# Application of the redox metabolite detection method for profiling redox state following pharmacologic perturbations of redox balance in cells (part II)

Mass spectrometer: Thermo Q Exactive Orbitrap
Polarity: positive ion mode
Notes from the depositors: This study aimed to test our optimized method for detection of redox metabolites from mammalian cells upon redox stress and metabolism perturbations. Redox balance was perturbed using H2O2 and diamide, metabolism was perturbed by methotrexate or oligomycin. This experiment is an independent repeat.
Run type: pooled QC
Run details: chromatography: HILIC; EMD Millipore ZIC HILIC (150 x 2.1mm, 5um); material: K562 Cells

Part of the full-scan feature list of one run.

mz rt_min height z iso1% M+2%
314.147 2.79 6.1e4 - - -
121.040 2.79 5.9e4 - - -
210.028 2.79 5.5e4 - - -
416.373 2.79 5.3e4 - - -
308.206 2.79 4.8e4 - - -
432.237 2.79 4.2e4 - - -
155.118 2.82 8.7e4 - - -
181.108 2.82 8.6e4 - - -
332.005 2.82 6.4e4 - - -
153.102 2.82 6.2e4 - - -
709.515 2.82 6.0e4 - - -
304.270 2.86 8.5e4 - - -
611.183 2.86 8.1e4 - - -
265.179 2.86 7.9e4 - - -
280.104 2.86 4.4e4 - - -
213.123 2.86 4.3e4 - - -
154.097 2.90 1.2e5 - - -
174.128 2.90 7.8e4 - - -
180.066 2.90 7.6e4 - - -
102.091 2.90 7.6e4 - - -
150.027 2.90 7.0e4 - - -
344.228 2.90 6.8e4 - - -
434.334 2.90 6.6e4 - - -
140.118 2.90 6.4e4 - - -
117.091 2.90 5.9e4 - - -
718.538 2.90 4.9e4 - - -
186.952 2.93 1.3e5 - - -
159.117 2.93 1.0e5 - - -
90.091 2.93 9.6e4 - - -
126.066 2.93 9.6e4 - - -
193.108 2.93 8.2e4 - - -
286.212 2.93 7.6e4 - - -
131.118 2.93 7.5e4 - - -
200.184 2.93 7.4e4 - - -
222.950 2.93 6.7e4 - - -
746.568 2.93 6.6e4 - - -
399.346 2.93 6.4e4 - - -
110.071 2.93 6.4e4 - - -
235.155 2.93 6.1e4 - - -
252.123 2.93 6.0e4 - - -
